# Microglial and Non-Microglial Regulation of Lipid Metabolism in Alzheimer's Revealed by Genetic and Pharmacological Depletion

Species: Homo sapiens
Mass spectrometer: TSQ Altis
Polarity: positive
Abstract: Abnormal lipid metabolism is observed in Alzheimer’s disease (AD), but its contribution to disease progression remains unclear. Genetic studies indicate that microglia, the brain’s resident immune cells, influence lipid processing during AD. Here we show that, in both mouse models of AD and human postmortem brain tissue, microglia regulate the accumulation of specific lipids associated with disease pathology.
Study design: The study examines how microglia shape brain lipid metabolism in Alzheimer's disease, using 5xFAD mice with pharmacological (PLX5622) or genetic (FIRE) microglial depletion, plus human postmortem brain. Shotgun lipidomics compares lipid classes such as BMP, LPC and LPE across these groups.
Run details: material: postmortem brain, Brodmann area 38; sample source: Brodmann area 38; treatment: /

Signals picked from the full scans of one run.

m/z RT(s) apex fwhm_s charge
836.0 345 2.8e5 11 -
647.8 345 2.8e5 14 -
670.8 346 3.8e5 12 -
657.5 346 3.8e5 70 -
838.4 346 3.6e5 11 -
846.8 346 3.6e5 8 -
729.2 346 3.3e5 27 -
822.0 346 3.0e5 6 -
857.8 346 2.9e5 7 -
912.5 347 4.2e5 23 1
689.5 347 3.2e5 34 -
715.8 347 3.1e5 10 -
873.5 347 3.0e5 25 -
933.3 347 2.8e5 14 -
866.4 348 3.8e5 10 -
897.8 348 3.3e5 37 -
677.0 348 2.8e5 11 -
651.5 349 9.0e5 6 -
977.5 349 3.5e5 16 -
844.8 350 3.5e5 13 -
862.5 350 3.3e5 37 -
732.0 350 3.2e5 16 -
870.4 350 3.1e5 28 -
619.1 350 2.9e5 10 -
963.0 350 2.9e5 15 -
650.2 351 7.6e5 7 -
710.1 351 4.1e5 10 -
648.6 351 3.9e5 26 -
645.7 351 3.6e5 3 -
649.1 351 3.4e5 5 -
719.1 351 3.3e5 31 -
847.9 351 3.3e5 11 -
685.9 351 3.0e5 9 -
974.3 351 3.0e5 27 -
659.2 351 2.9e5 17 -
890.6 352 6.2e5 4 -
915.1 352 4.0e5 6 -
718.0 352 3.7e5 18 -
890.1 352 3.2e5 47 -
889.3 352 2.9e5 15 -
716.2 352 2.9e5 34 -
832.6 353 5.1e5 36 -
636.4 353 4.0e5 15 -
619.9 353 3.9e5 10 -
687.9 353 3.2e5 52 -
614.3 353 3.2e5 19 -
618.8 353 3.1e5 42 -
898.4 353 3.1e5 7 -
665.0 354 5.2e5 12 1
991.5 354 5.2e5 3 -
961.9 354 4.2e5 24 -
990.3 354 3.3e5 10 -
831.4 354 3.0e5 6 -
916.5 354 5.4e5 2 1
915.7 354 4.4e5 49 -
827.3 354 3.8e5 16 -
825.6 354 3.4e5 28 -
877.3 354 3.4e5 9 -
846.9 354 3.4e5 6 -
884.1 354 3.0e5 10 -
647.0 354 2.9e5 14 -
613.6 355 5.8e5 2 -
707.6 355 4.0e5 31 -
642.7 355 3.5e5 39 -
630.1 355 3.1e5 4 -
951.4 355 3.1e5 14 -
959.7 356 6.2e5 6 -
961.3 356 4.3e5 4 -
960.4 356 3.4e5 18 -
646.1 356 3.0e5 6 -
620.7 356 2.9e5 25 -
898.8 356 2.8e5 29 -
750.3 357 4.2e5 19 -
671.4 357 3.7e5 25 -
691.2 357 3.6e5 35 -
728.2 357 3.1e5 16 -
956.5 357 2.8e5 40 -
615.3 358 6.4e5 5 -
663.6 358 4.0e5 11 -
923.6 358 3.7e5 30 -
732.8 358 3.5e5 14 -
731.2 358 3.1e5 11 -
750.6 358 6.2e5 18 -
631.3 358 5.8e5 19 -
748.6 358 4.1e5 20 -
617.2 358 3.5e5 16 -
634.3 358 3.3e5 30 -
609.7 358 3.1e5 14 -
654.7 358 2.9e5 8 -
638.5 359 4.4e5 36 -
884.5 359 4.3e5 20 -
749.5 359 3.9e5 39 -
643.6 359 3.3e5 22 -
868.3 359 3.0e5 27 -
916.8 359 3.0e5 7 -
626.5 360 4.9e5 27 -
627.4 360 4.7e5 8 1
647.4 360 3.7e5 51 -
642.3 360 3.7e5 14 -
912.5 360 3.0e5 7 -
628.9 360 2.9e5 18 -
722.1 361 5.7e5 12 -
757.5 361 4.8e5 11 -
746.5 361 4.6e5 55 -
751.4 361 4.1e5 47 -
811.3 361 3.9e5 3 -
733.3 361 3.7e5 7 -
700.9 361 3.6e5 8 -
943.5 361 3.4e5 13 -
689.0 361 3.3e5 3 -
883.8 361 3.1e5 26 -
922.3 361 3.1e5 21 -
867.4 361 3.0e5 16 -
836.4 361 3.0e5 10 -
871.1 361 2.9e5 18 -
864.6 362 5.8e5 13 1
675.4 362 5.3e5 18 -
751.9 362 4.6e5 7 -
808.0 362 4.0e5 18 -
860.2 362 3.6e5 15 -
724.9 362 3.3e5 13 -
859.4 362 3.1e5 9 -
879.6 362 3.0e5 94 -
924.5 362 2.8e5 33 -
674.2 362 5.7e5 36 -
664.6 362 4.8e5 17 -
771.3 362 3.9e5 7 -
701.5 362 3.8e5 38 -
992.7 362 3.1e5 30 -
611.2 362 3.0e5 58 -
926.4 362 3.0e5 17 -
903.7 362 2.9e5 20 -
856.7 363 4.3e5 20 -
710.3 363 3.9e5 5 -
778.9 363 3.7e5 9 -
879.3 363 3.0e5 14 -
996.6 363 2.8e5 39 -
987.9 364 4.8e5 8 1
600.7 364 3.3e5 14 -
971.1 364 2.9e5 19 -
875.6 365 5.0e5 10 -
689.5 365 3.5e5 17 -
728.4 365 3.3e5 59 -
862.4 366 4.7e5 5 -
686.4 366 3.4e5 30 -
863.8 366 3.3e5 10 -
644.4 366 3.2e5 51 -
629.5 366 6.0e5 7 -
663.4 366 3.7e5 16 -
967.9 366 3.4e5 16 -
705.2 366 3.3e5 8 -
719.6 366 3.1e5 55 -
735.9 367 5.1e5 22 -
828.1 367 4.5e5 16 -
823.6 367 4.2e5 14 -
662.6 367 3.7e5 24 -
677.9 367 3.7e5 28 -
660.7 367 3.4e5 33 -
932.8 367 3.3e5 30 -
715.7 367 3.3e5 19 -
662.2 367 3.3e5 10 -
888.7 367 3.2e5 42 -
884.9 367 3.2e5 14 1
687.6 367 3.1e5 15 -
957.9 367 2.9e5 26 -
605.2 368 8.2e5 13 -
674.6 368 5.2e5 15 -
655.3 368 4.2e5 22 -
714.4 368 4.1e5 60 -
699.7 368 3.9e5 30 -
914.2 368 3.7e5 7 -
902.2 368 3.3e5 7 -
703.6 369 5.3e5 18 -
613.2 369 4.5e5 38 -
612.7 369 4.5e5 7 -
614.7 369 4.4e5 10 -
733.2 369 4.3e5 6 -
639.0 369 3.7e5 14 -
721.0 369 3.4e5 30 -
728.9 369 3.3e5 19 -
639.9 369 3.2e5 12 -
963.8 369 3.0e5 62 -
659.7 370 5.4e5 15 -
719.0 370 4.4e5 34 -
625.7 370 4.0e5 9 -
616.8 370 3.7e5 35 -
658.6 370 3.7e5 25 -
912.9 370 3.1e5 17 -
889.4 370 2.9e5 41 -
685.0 370 2.9e5 14 -
752.2 370 6.6e5 9 -
892.6 370 3.9e5 15 -
910.5 370 3.8e5 38 1
932.3 370 3.7e5 8 -
865.3 370 3.6e5 15 -
891.8 370 3.5e5 12 -
685.9 370 3.4e5 12 -
837.5 370 3.1e5 30 -
934.6 370 3.0e5 35 -
645.2 371 4.5e5 18 -
878.6 371 3.3e5 46 -
654.2 371 3.2e5 11 -
869.4 371 3.0e5 18 -
866.9 372 6.3e5 4 -
631.3 372 5.1e5 8 -
665.3 372 3.7e5 34 -
866.1 372 3.6e5 8 -
943.9 372 3.5e5 26 -
977.6 372 3.2e5 15 -
608.6 372 3.0e5 6 -
987.6 372 2.8e5 14 -
615.5 373 6.5e5 11 -
859.6 373 6.2e5 10 -
858.8 373 4.7e5 20 -
647.7 373 4.0e5 9 -
727.3 373 3.6e5 55 -
603.6 373 3.3e5 34 -
720.2 373 3.1e5 30 -
885.6 373 2.8e5 27 -
921.5 374 6.2e5 10 -
841.8 374 3.6e5 6 -
900.2 374 3.3e5 6 -
928.1 374 3.2e5 24 -
908.3 374 2.8e5 47 -
732.7 374 3.8e5 24 -
672.2 374 3.6e5 9 -
945.0 374 3.1e5 6 -
957.3 374 2.9e5 12 -
748.3 375 6.0e5 21 -
748.9 375 5.1e5 10 -
824.8 375 3.4e5 10 -
661.7 375 3.2e5 33 -
675.1 376 5.1e5 10 -
938.3 376 3.4e5 6 -
943.3 376 3.0e5 10 -
807.5 377 5.1e5 44 -
620.9 377 3.8e5 15 -
616.5 377 3.4e5 21 -
845.5 377 3.2e5 29 -
716.2 377 3.1e5 21 -
897.1 377 2.9e5 45 -
648.1 377 2.9e5 14 -
778.9 378 5.6e5 14 -
777.9 378 5.2e5 8 -
777.1 378 4.8e5 6 -
646.1 378 3.5e5 7 -
842.8 378 3.5e5 10 -
955.9 378 3.2e5 6 -
835.6 378 6.3e5 18 -
832.4 378 5.9e5 7 -
718.5 378 5.5e5 29 -
618.3 378 4.4e5 14 -
630.5 378 4.1e5 8 -
916.6 378 3.4e5 21 -
898.8 378 2.9e5 14 -
715.2 378 2.8e5 51 -
918.5 379 5.5e5 3 -
635.9 379 4.7e5 15 -
649.9 379 3.9e5 12 -
834.3 379 3.6e5 7 -
634.8 379 3.6e5 16 -
878.5 379 3.2e5 14 -
852.0 379 3.1e5 22 -
714.7 379 2.9e5 18 -
891.5 379 2.8e5 75 -
605.6 380 4.4e5 6 -
904.8 380 4.1e5 4 -
941.5 380 3.7e5 57 -
735.2 380 3.6e5 6 -
698.7 380 3.5e5 18 -
612.2 380 3.5e5 84 -
655.0 380 3.4e5 19 -
644.0 380 3.1e5 18 -
904.1 380 3.0e5 13 -
730.6 381 4.9e5 51 -
720.5 381 4.1e5 20 -
857.5 381 3.8e5 17 -
673.6 381 3.8e5 14 -
727.7 381 3.3e5 28 -
823.3 381 3.2e5 5 -
867.5 381 3.2e5 33 -
909.1 381 3.1e5 6 -
635.5 381 3.1e5 9 -
616.0 381 3.0e5 5 -
717.7 381 3.0e5 24 -
649.1 381 3.0e5 18 -
699.4 382 5.2e5 41 -
659.4 382 3.8e5 9 -
673.2 382 3.2e5 8 -
826.3 382 4.1e5 9 -
889.6 382 3.8e5 13 -
890.6 382 3.6e5 34 -
972.9 382 3.5e5 14 -
896.5 383 4.6e5 14 -
878.8 383 3.4e5 3 -
895.7 383 3.3e5 14 -
844.1 383 3.2e5 6 -
719.9 383 2.9e5 6 -
679.2 384 6.1e5 9 -
710.7 384 5.3e5 8 -
605.2 384 4.4e5 14 -
691.6 384 3.9e5 36 -
622.7 384 3.7e5 10 -
688.0 384 3.3e5 20 -
614.2 384 3.3e5 26 -
906.6 384 3.1e5 21 -
868.2 384 3.0e5 20 -
705.9 384 2.9e5 11 -
856.3 384 2.9e5 10 -
631.8 385 3.7e5 11 -
663.3 385 3.6e5 11 -
717.4 385 3.1e5 22 -
993.3 385 2.9e5 22 1
901.8 386 7.7e5 5 -
722.6 386 5.1e5 12 -
688.6 386 3.0e5 6 -
821.1 386 4.9e5 6 1
743.2 386 2.8e5 7 -
870.6 387 4.3e5 23 -
653.8 387 4.3e5 12 -
615.6 387 3.3e5 4 -
670.9 387 3.1e5 18 -
975.6 388 3.5e5 28 1
754.2 389 7.7e5 6 -
971.6 389 3.9e5 8 -
704.2 389 3.7e5 9 -
643.2 389 3.7e5 42 -
644.8 390 3.8e5 14 -
699.8 390 3.4e5 7 -
611.6 390 3.1e5 17 -
730.8 390 4.8e5 25 -
661.3 390 4.4e5 45 -
639.5 390 4.1e5 9 -
705.1 390 3.3e5 7 -
628.8 390 3.2e5 4 -
786.3 391 5.4e5 6 -
718.4 391 3.1e5 10 -
943.9 392 8.4e5 6 1
623.4 392 5.6e5 18 -
622.3 392 3.8e5 57 -
749.3 392 3.8e5 22 -
615.3 392 3.4e5 34 -
614.6 392 3.3e5 9 -
879.0 392 3.0e5 11 -
857.7 392 3.0e5 19 -
853.1 392 2.9e5 6 -
616.7 393 3.4e5 23 -
642.1 393 3.3e5 32 -
638.8 393 3.2e5 7 -
720.0 393 3.0e5 22 -
664.9 394 3.9e5 10 -
824.2 394 3.4e5 9 -
873.8 394 3.1e5 42 -
722.7 394 5.3e5 14 -
968.6 394 4.8e5 6 1
725.0 394 4.0e5 10 -
673.0 394 3.5e5 26 -
745.1 394 3.2e5 22 -
908.9 394 2.8e5 14 -
648.2 394 2.8e5 11 -
763.1 395 4.0e5 10 -
647.1 395 3.4e5 14 -
703.0 395 3.4e5 7 -
966.2 395 2.8e5 10 -
721.0 396 3.7e5 23 -
613.2 396 3.4e5 6 -
826.8 396 3.2e5 16 -
631.4 397 6.1e5 14 -
625.7 397 4.1e5 5 -
903.1 397 2.8e5 18 -
969.0 397 2.8e5 9 -
645.2 398 4.5e5 17 -
649.3 398 3.5e5 25 -
662.7 398 3.1e5 24 -
605.6 398 3.6e5 10 -
829.1 398 3.4e5 9 -
731.9 398 3.4e5 20 -
840.1 398 3.4e5 8 -
899.1 398 3.2e5 18 -
752.3 399 5.9e5 7 -
829.7 399 5.5e5 9 -
963.2 399 3.3e5 8 -
884.6 399 3.1e5 27 -
843.8 399 3.1e5 9 -
729.6 400 4.6e5 35 -
629.9 400 3.4e5 5 -
630.7 400 3.3e5 14 -
879.5 400 3.3e5 32 -
858.7 400 3.2e5 23 -
708.3 400 3.1e5 6 -
659.1 400 3.0e5 7 -
732.5 401 5.5e5 4 -
675.5 401 4.2e5 6 -
655.2 401 4.2e5 19 -
638.9 401 4.0e5 10 -
865.0 401 3.0e5 14 -
674.5 402 5.7e5 18 -
754.8 402 5.6e5 7 -
808.9 402 3.7e5 5 -
662.0 402 3.6e5 16 -
